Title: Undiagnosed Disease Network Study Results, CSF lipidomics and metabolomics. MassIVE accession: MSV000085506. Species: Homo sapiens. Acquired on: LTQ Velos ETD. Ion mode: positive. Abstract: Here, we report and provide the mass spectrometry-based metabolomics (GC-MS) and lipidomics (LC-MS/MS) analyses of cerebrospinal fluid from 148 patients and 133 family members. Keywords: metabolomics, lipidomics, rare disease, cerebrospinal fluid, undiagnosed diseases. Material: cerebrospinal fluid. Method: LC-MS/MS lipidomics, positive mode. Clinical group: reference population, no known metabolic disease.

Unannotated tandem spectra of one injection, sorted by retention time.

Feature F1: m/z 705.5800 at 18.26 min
186.0781:12 185.0774:26 184.0739:100 124.9999:2

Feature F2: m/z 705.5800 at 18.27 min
697.0491:1 688.4104:1 687.6144:21 686.5928:2 647.6364:2 644.9875:1 575.4049:1 237.0417:1 186.1076:15 185.0312:31 184.0107:100

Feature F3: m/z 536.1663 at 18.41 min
503.1096:3 415.0387:49 359.0302:10 355.0715:3 344.9779:14 341.0192:16 326.9673:12 299.0629:59 297.0837:2 281.0524:100 239.0961:4 225.0438:3 223.0646:10 221.0853:14 207.0331:1 167.0561:5 149.0455:43 147.0664:15

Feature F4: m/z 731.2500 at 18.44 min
713.6776:2 712.6695:8 682.2254:100 681.2291:23 311.0948:1 238.1246:4 237.0894:9 185.0745:11 184.0826:64

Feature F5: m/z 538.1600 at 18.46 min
417.0359:85 416.0392:16 415.0374:11 361.0277:12 346.9754:22 343.0163:22 328.9641:17 301.0601:59 300.0629:25 299.0624:53 283.0493:100 282.0526:41 281.0521:87 223.0685:11 221.0849:15 151.0421:22 149.0453:73 147.0661:22

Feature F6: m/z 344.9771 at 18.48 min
330.1227:8 329.0954:20 328.2060:27 327.1892:100 315.0342:9 301.2720:8 297.1242:9 287.2389:9 285.1870:19 283.2718:21 271.1286:18 253.1135:16 223.0494:9 221.1574:18 197.1607:25 195.1093:9 187.2068:10 165.1485:8

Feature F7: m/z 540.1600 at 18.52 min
419.0344:59 418.0359:17 417.0355:19 346.9748:14 303.0571:23 302.0605:20 301.0602:65 300.0627:16 299.0620:17 285.0468:36 284.0493:36 283.0492:100 282.0526:29 281.0520:29 151.0419:36 149.0628:14 149.0453:51 147.0661:17

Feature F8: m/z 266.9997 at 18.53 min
250.9810:100 226.0978:66 134.1441:72

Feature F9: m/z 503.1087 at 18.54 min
415.0385:54 399.0070:3 359.0301:16 344.9777:40 341.0191:25 326.9670:31 324.9869:2 299.0628:58 281.0523:100 239.0961:7 225.0443:2 221.0852:30 167.0560:11 149.0454:98 147.0663:34

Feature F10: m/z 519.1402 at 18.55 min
415.0369:24 359.0305:8 355.0752:2 344.9770:22 341.0188:13 326.9662:19 299.0625:63 284.2217:2 281.0520:100 248.9815:4 239.0944:3 225.0431:4 223.0647:7 221.0850:14 207.0287:2 167.0562:7 149.0453:59 147.0661:19

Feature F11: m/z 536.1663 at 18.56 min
503.1087:3 415.0380:49 359.0296:10 355.0709:3 344.9775:14 341.0189:16 326.9666:12 299.0625:61 297.0834:1 281.0521:100 239.0958:3 225.0434:3 223.0644:10 221.0850:13 207.0329:1 167.0559:5 149.0453:44 147.0661:15

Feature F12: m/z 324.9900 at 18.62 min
325.3323:1 325.1579:1 325.1217:1 325.1061:1 325.0847:1 324.9877:100 324.3266:3

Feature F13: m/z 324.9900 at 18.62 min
307.2456:100 306.2977:12 293.2395:13 290.7213:8 289.2374:10 283.2796:9 281.1407:7 279.2209:12 267.2039:20 265.2158:27 261.1814:10 253.1281:7 219.1519:8 209.1797:13 193.1718:9 183.1276:9 179.0772:10 123.1369:7

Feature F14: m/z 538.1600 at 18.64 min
417.0360:93 416.0379:14 415.0370:11 361.0273:11 346.9750:23 343.0170:25 328.9647:21 301.0601:71 300.0632:24 299.0626:52 283.0494:100 282.0526:41 281.0523:88 223.0660:14 221.0850:18 151.0420:21 149.0454:77 147.0661:24

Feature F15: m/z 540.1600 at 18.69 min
419.0341:75 418.0367:19 417.0386:23 303.0569:26 302.0604:26 301.0599:52 300.0634:21 299.0623:14 285.0464:39 284.0493:41 283.0492:100 282.0530:27 281.0522:31 223.0794:15 151.0420:36 150.0443:14 149.0453:55 147.0653:14

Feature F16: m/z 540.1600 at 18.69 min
523.1747:100 522.1771:6 507.1294:34 506.1384:3 301.1281:1 285.0007:4 284.0228:3 283.0813:9 282.1401:2 281.1305:3

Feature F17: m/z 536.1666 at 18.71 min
503.1093:3 415.0381:47 359.0300:10 355.0711:3 344.9775:15 341.0189:16 326.9667:11 299.0626:61 297.0830:1 283.0314:1 281.0521:100 239.0957:3 225.0436:3 223.0645:10 221.0850:14 167.0560:5 149.0453:45 147.0661:16

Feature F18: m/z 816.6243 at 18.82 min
799.8428:86 798.7343:16 797.6797:12 781.7266:15 780.6740:33 758.6946:100 757.6140:25 756.4614:11 728.9185:6 688.6964:6 675.5358:47 633.4623:9 631.6357:37 560.3370:7 528.5979:7 502.4105:63 478.3469:28 184.0833:8

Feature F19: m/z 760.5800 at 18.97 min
760.5798:9 743.7445:3 742.6647:1 701.4769:1 700.5745:2 186.0206:4 185.0372:20 184.0640:100

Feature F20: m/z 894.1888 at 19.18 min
683.0069:6 668.9580:100 608.9962:9 594.9392:64 534.9714:41 475.0032:6 460.9528:26 400.9859:16 341.0184:6 299.0625:10 285.0115:8 281.0523:15 239.0967:8 225.0435:9 221.0850:39 167.0559:6 149.0454:69 147.0659:20

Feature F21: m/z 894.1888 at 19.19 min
877.2756:64 876.6291:14 861.0942:17 859.2019:100 858.0602:5 845.1321:32 771.2008:1 757.0989:6 683.0789:1

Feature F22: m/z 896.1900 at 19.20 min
670.9572:100 669.9568:27 668.9583:15 596.9365:45 595.9388:16 594.9433:17 536.9715:42 535.9668:14 534.9745:11 462.9547:18 460.9502:12 299.0613:10 281.0526:18 239.0961:11 221.0854:34 167.0564:9 149.0453:73 147.0661:28

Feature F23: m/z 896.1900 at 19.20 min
879.8096:3 879.0927:67 877.9936:5 863.1444:12 862.4955:3 861.0729:100 859.4360:1 847.0855:28 846.2816:3 773.1608:2 759.0296:5 758.1199:1

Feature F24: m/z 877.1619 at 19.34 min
860.8422:24 859.7767:59 859.0452:54 845.2131:23 841.6143:13 840.5231:12 817.5833:13 807.7273:8 806.6089:15 795.6054:7 791.5194:8 788.8501:10 787.0549:78 771.0979:62 757.0905:15 683.1048:7 509.2023:100 451.2643:24

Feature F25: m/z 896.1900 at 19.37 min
881.6813:1 880.0651:3 879.1920:100 878.4901:28 877.3268:4 862.9581:5 861.2433:15 847.0394:9 790.3211:1 789.2074:27 788.1714:8 787.1886:2 773.2218:7 772.3978:2

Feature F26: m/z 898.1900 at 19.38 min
881.9089:5 880.9933:100 879.5560:7 867.8402:1 865.2687:2 863.2213:11 849.1097:5 840.6191:3 839.5627:3 837.7332:2 825.5225:1 822.6827:1 813.3519:1 792.7887:2 791.0991:21 790.3215:10 789.0032:4 774.9742:10

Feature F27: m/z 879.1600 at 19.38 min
751.0104:4 713.7806:3 669.3303:24 613.2724:52 579.3832:100 557.2082:23 523.3087:4 496.9450:4 441.2360:4 391.2257:18 369.1833:18 351.7159:4 319.1020:4 313.1175:11 220.8985:4 215.1061:4 181.0276:10 119.1529:4

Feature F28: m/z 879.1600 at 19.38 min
862.7916:4 861.8906:2 861.0600:9 847.2980:2 823.4716:28 821.6628:2 820.6250:2 794.6785:7 789.0109:12 773.2069:6 772.2707:2 768.7094:1 669.4200:22 613.4255:7 579.4307:100 510.2242:4 509.3246:5 452.1955:1

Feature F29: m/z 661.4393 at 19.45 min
661.4399:48 605.3777:100 549.3149:81 493.2518:23 437.1882:2

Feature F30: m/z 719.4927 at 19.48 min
702.6066:1 701.7124:6 700.9911:2 674.8683:1 661.5623:3 660.7995:3 659.3544:2 589.3167:1 588.6768:1 508.5269:1 185.1592:8 184.0696:100

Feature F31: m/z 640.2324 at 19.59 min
623.3901:4 533.1011:2 519.1013:3 459.1118:5 445.1496:2 385.1256:7 371.0622:15 369.1353:2 355.1215:3 311.0744:17 237.0231:100 223.1126:1 207.0461:2

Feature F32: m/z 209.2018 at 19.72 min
206.2024:2 191.0804:100 182.2260:63 181.2014:6 177.1830:3 168.1829:3 166.9987:45 165.1538:2 163.1869:12 153.1552:14 151.1936:9 149.0271:46 137.1811:3 124.1578:11 123.1611:4 121.1410:6 113.0203:2 95.0464:4

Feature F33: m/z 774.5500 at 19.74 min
757.6736:2 756.6040:19 731.5726:4 715.6476:3 650.7002:2 633.6512:2 519.1290:5 445.0876:15 429.0710:4 390.2849:100 385.2795:29 371.0645:15 355.0635:9 297.1506:3 281.1007:3 223.1223:1 185.0570:2 184.0350:8

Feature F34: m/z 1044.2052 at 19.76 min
1028.0396:30 1027.0637:34 1014.8353:14 1010.0673:100 1000.7793:15 999.1842:13 994.8648:14 994.2452:55 993.6251:10 987.7309:16 986.7910:18 985.8390:21 984.8548:32 960.8551:64 960.0208:28 946.4316:11 791.8145:29 790.7440:38

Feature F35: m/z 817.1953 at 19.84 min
801.2596:3 800.5192:1 799.2614:17 785.0602:19 758.5198:62 757.5220:100 727.1233:33 726.3679:4 711.6775:1 711.0599:39 697.0512:12 633.5829:2 622.9639:9 609.1099:1 563.0113:1 549.1006:1 489.0606:2 221.1393:2

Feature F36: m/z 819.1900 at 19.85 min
803.3942:13 801.2665:47 787.2668:48 786.3395:8 760.6166:12 759.5778:57 758.7212:10 729.2083:83 728.2922:12 727.2902:13 713.1921:100 712.2387:18 711.2429:8 699.1922:25 639.7284:6 638.7153:12 625.1870:9 184.1249:6

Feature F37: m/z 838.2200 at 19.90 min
821.3546:100 820.7481:49 819.5914:9 806.7142:5 805.1334:14 803.7815:5 791.7452:8 789.1290:15 786.4410:6 779.5842:11 778.6851:9 777.7995:6 761.6276:5 753.5642:22 731.0117:8 715.0240:4 655.2562:4 184.1409:9

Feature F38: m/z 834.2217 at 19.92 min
775.5120:1 774.5123:6 651.5272:8 650.5220:36 649.5166:5 629.5449:2 628.5393:10 627.5319:1 518.2761:1 184.0739:100 147.9856:1 146.9822:27 125.0002:4

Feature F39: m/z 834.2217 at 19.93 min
817.1288:25 801.1838:4 799.2477:2 785.1119:3 775.5710:27 774.5696:100 773.6777:12 727.1785:3 711.1533:2 697.1776:2 651.5760:3 650.6083:9 649.6065:2 184.0771:18

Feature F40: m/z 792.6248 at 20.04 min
774.5900:6 609.5012:2 514.3707:2 479.3253:5 478.3314:20 354.6524:2 320.9379:2 262.2541:28 254.0158:2 250.2506:3 191.8021:2 184.0740:100 125.0006:2 104.1072:32 102.9570:2 99.0289:2 93.1113:2 91.1241:2

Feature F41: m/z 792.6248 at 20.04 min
775.4828:4 774.6249:100 757.6461:4 756.6326:7 734.6537:40 733.7279:14 664.5577:6 663.9061:11 651.5535:40 630.8284:11 614.6301:5 612.6758:27 554.3979:4 517.1248:4 479.4194:5 478.3295:31 262.2606:11 184.1312:11

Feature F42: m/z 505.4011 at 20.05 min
447.2921:100 429.2243:53 415.0929:53 376.1715:65 336.3460:62 312.2610:53 308.8386:53 290.0988:56 133.1213:58

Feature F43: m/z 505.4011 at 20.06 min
497.4756:46 496.8078:100 488.3271:75 487.3078:80 474.8539:9 470.2399:7 469.5396:8 461.3187:7 447.2498:43 446.4734:14 445.4466:13 428.2364:6 417.0848:7 375.2372:6 297.2240:7 295.3239:6 283.2561:6 223.0809:6

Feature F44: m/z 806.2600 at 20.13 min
313.0967:3 312.1002:2 311.0990:6 281.0523:1 239.0766:27 238.0807:25 237.0801:100 223.0650:2 207.0692:2 163.0611:3

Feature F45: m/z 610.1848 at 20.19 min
489.0575:2 418.9969:4 415.0387:10 400.9862:16 355.0713:100 344.9781:3 339.0398:1 326.9673:3 299.0630:13 285.0109:21 281.0525:21 267.0001:12 239.0960:8 225.0438:2 221.0853:31 167.0560:1 149.0455:14 147.0663:5

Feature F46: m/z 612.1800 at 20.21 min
402.9842:26 357.0693:100 356.0721:38 355.0715:59 301.0604:12 299.0629:14 287.0080:22 286.0112:13 285.0110:30 283.0496:18 281.0525:22 268.9972:13 267.0002:16 239.0961:12 223.0818:18 222.0858:12 221.0853:44 149.0456:28

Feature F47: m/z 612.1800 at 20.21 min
595.0228:7 579.1178:10 417.0148:2 373.0733:6 372.0909:3 371.0940:3 357.7008:2 357.0438:100 356.2251:51 355.1916:65 283.0769:4 282.0461:2 281.0643:4 269.0160:1 267.0821:1 223.0895:3 222.1018:2 221.1109:5

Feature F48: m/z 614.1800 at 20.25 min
419.0343:12 404.9818:17 402.9839:12 359.0667:61 358.0694:45 357.0691:100 356.0716:26 355.0709:20 301.0604:12 287.0077:21 283.0495:22 281.0526:10 268.9971:12 223.0816:25 222.0854:12 221.0850:24 151.0421:9 149.0454:17

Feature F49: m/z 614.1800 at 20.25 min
597.0597:10 581.1336:11 375.1026:4 374.0785:3 373.0687:6 359.0519:69 358.0761:50 357.0883:100 356.1078:30 355.0959:19 284.0421:2 283.0496:5 282.0696:2 281.1423:2 269.1195:2 223.1043:5 222.0994:2 221.1557:3

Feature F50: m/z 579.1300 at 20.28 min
561.6579:10 521.1312:11 491.2404:77 489.1094:9 417.0480:62 416.1075:21 415.0869:36 357.1621:89 356.1813:45 355.1818:53 299.1338:11 283.2258:51 282.1045:12 281.1485:52 239.2018:18 223.1873:45 222.1475:41 221.1168:100

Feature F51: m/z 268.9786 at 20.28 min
253.9548:17 252.9647:100 251.9687:76 225.2673:18 173.8498:16 148.8691:17 143.1529:17 141.0462:20

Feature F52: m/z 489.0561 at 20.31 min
489.0581:3 430.1463:2 418.9957:20 401.9850:3 400.9857:100 334.9679:2 274.9673:2 273.0738:2 230.8446:2 149.0453:15 147.0654:4 141.8556:2

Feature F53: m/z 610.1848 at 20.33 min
489.0571:2 418.9970:4 415.0382:10 400.9859:15 355.0711:100 344.9779:3 339.0407:1 326.9663:3 299.0627:13 285.0108:21 281.0522:20 267.0000:12 239.0959:8 225.0438:2 221.0852:32 167.0561:2 149.0454:13 147.0662:4

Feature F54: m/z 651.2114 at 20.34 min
633.6213:96 632.5737:100 619.5491:37 598.8745:36 595.3558:25 594.3705:76 593.4649:30 569.7687:27 523.8600:60 522.3405:30 510.4419:54 504.5426:62 478.2502:23 377.9275:29 363.7887:38 363.0670:71 341.3459:41 293.3028:22

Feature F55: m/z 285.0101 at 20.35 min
269.0624:100 268.2814:6 244.0067:4 239.2678:7 225.1865:24 169.0709:6 102.0060:2

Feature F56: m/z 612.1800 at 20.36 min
417.0365:12 402.9834:20 357.0688:100 356.0717:37 355.0710:63 301.0597:9 299.0633:11 287.0079:14 285.0107:16 283.0493:15 281.0521:20 268.9977:8 266.9998:10 239.0959:10 223.0814:13 222.0854:8 221.0849:34 149.0454:19

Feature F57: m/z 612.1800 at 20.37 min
595.1940:7 579.1653:11 578.2744:1 490.9570:2 373.0861:5 372.1773:3 371.1118:3 357.0833:100 356.1067:39 355.1166:55 283.0312:4 282.1026:2 281.0353:3 269.0721:1 267.0970:1 223.1364:3 222.1046:1 221.0767:4

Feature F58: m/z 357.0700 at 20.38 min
348.4308:3 342.1305:3 341.1483:11 340.2559:3 287.9488:2 286.9429:29 286.0985:10 285.1299:4 271.0641:13 270.1093:12 268.9567:100 267.9769:42 266.9394:21

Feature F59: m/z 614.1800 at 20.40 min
419.0347:10 404.9811:17 402.9843:12 359.0667:60 358.0694:44 357.0688:100 356.0709:26 355.0706:18 301.0600:13 287.0074:21 283.0493:21 282.0518:9 268.9972:13 223.0812:25 222.0856:13 221.0853:24 151.0419:11 149.0455:20

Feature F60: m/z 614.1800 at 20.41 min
597.2686:7 596.6650:2 581.1246:15 375.0896:3 374.0899:3 373.1470:5 359.0590:64 358.0620:47 357.0743:100 356.1222:23 355.1059:20 284.1666:2 283.0436:6 281.0709:3 269.0788:2 224.2491:2 223.0733:4 221.1476:3

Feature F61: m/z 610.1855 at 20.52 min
489.0567:2 418.9966:4 415.0382:10 400.9858:16 355.0710:100 344.9771:3 339.0392:1 326.9668:3 299.0626:14 285.0107:20 281.0522:22 266.9998:12 239.0958:8 225.0435:2 221.0850:32 167.0560:1 149.0454:15 147.0662:5

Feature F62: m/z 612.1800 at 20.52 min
417.0361:13 402.9838:19 357.0692:100 356.0718:35 355.0713:59 301.0599:11 299.0631:12 287.0081:15 285.0107:20 283.0499:16 281.0522:17 268.9975:9 267.0003:11 239.0957:9 223.0817:14 222.0854:11 221.0851:36 149.0454:20

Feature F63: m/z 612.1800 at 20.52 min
595.1838:5 579.1730:9 491.1371:1 417.1405:2 373.1268:5 372.1111:1 371.1455:2 357.0760:100 356.1025:36 355.0901:52 283.1633:3 282.1063:3 281.0246:4 269.0542:2 267.0041:1 223.1049:2 222.1307:3 221.0687:4

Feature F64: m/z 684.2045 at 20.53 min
475.0049:38 418.9972:15 400.9857:77 359.0298:21 355.0710:28 346.7901:3 341.0190:41 299.0620:10 285.0115:18 281.0520:22 266.9983:9 239.0959:28 225.0436:30 221.0850:100 207.0323:10 167.0559:7 149.0454:89 147.0660:30

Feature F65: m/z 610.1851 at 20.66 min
489.0567:2 418.9964:4 415.0384:11 400.9857:15 355.0710:100 344.9778:4 326.9666:3 299.0627:13 285.0107:19 281.0522:21 266.9999:11 239.0960:8 225.0437:2 221.0851:31 167.0560:2 149.0454:13 147.0662:5

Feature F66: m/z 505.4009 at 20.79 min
505.4057:100 497.4810:25 496.8509:50 491.6541:2 488.2792:40 487.3515:41 474.9769:4 473.1101:4 470.2600:3 469.4711:3 449.3836:15 447.2728:26 446.2334:9 445.1516:10 431.0388:3 421.2645:3 407.2563:5 304.3413:3

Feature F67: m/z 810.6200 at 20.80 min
810.6107:11 793.6665:4 792.7257:9 752.6274:2 751.6071:100 750.6898:32 749.8734:3 648.7059:38 632.6819:9 630.6904:77 627.5853:12 626.6232:4 625.5820:2 618.6412:4 384.4311:1 264.3254:3 185.0802:4 184.0585:55

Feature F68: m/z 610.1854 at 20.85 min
489.0580:2 418.9967:4 415.0381:11 400.9859:16 355.0710:100 344.9777:4 341.0183:1 326.9666:3 299.0627:12 285.0107:20 281.0522:20 266.9998:12 239.0959:8 225.0441:2 221.0851:31 167.0556:2 149.0454:13 147.0662:5

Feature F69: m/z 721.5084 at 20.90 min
721.5048:81 705.5040:60 704.6062:10 703.5762:11 685.4564:5 678.2822:5 665.6697:4 664.5891:5 663.4920:100 662.8216:13 661.4971:9 647.4896:5 636.8497:11 607.4544:10 597.6416:4 578.2206:4 444.8718:4 184.1767:9

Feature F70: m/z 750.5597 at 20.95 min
649.0864:2 618.8391:2 607.3942:2 606.4008:2 602.5624:2 551.3298:5 531.7702:2 495.2343:3 323.9799:2 322.8405:2 271.7365:2 209.9632:2 186.0780:8 185.0778:24 184.0740:100 163.9192:2 136.0455:2 125.0009:2

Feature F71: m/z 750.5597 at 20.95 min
733.6757:4 732.6826:5 720.2316:3 664.5133:3 663.4771:43 651.5539:3 626.6060:17 625.5663:9 618.3197:2 614.4006:3 608.3141:4 607.4769:3 496.3283:3 390.3420:3 353.2183:3 186.1171:7 185.0117:21 183.9992:100

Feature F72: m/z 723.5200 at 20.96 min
715.0475:1 706.5880:13 705.4951:12 665.1955:2 664.4924:100 663.4531:58 633.5058:2 609.9398:1 608.5388:3 607.7180:3 599.6053:13 577.7346:1 575.4862:1 537.2983:2 463.4036:1 425.1320:1 335.3140:1 285.1846:1

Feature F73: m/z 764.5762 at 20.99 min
495.2542:1 184.0735:2 102.1279:100

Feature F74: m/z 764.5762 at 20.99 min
748.7736:5 747.6129:12 746.4692:28 709.4583:6 664.4940:5 663.4460:100 639.4786:5 601.5280:7 600.5432:5 584.6633:10 583.6539:23 582.7712:5 480.2829:7 433.3188:5 404.2061:7 387.3959:13 378.3103:21 184.0979:12
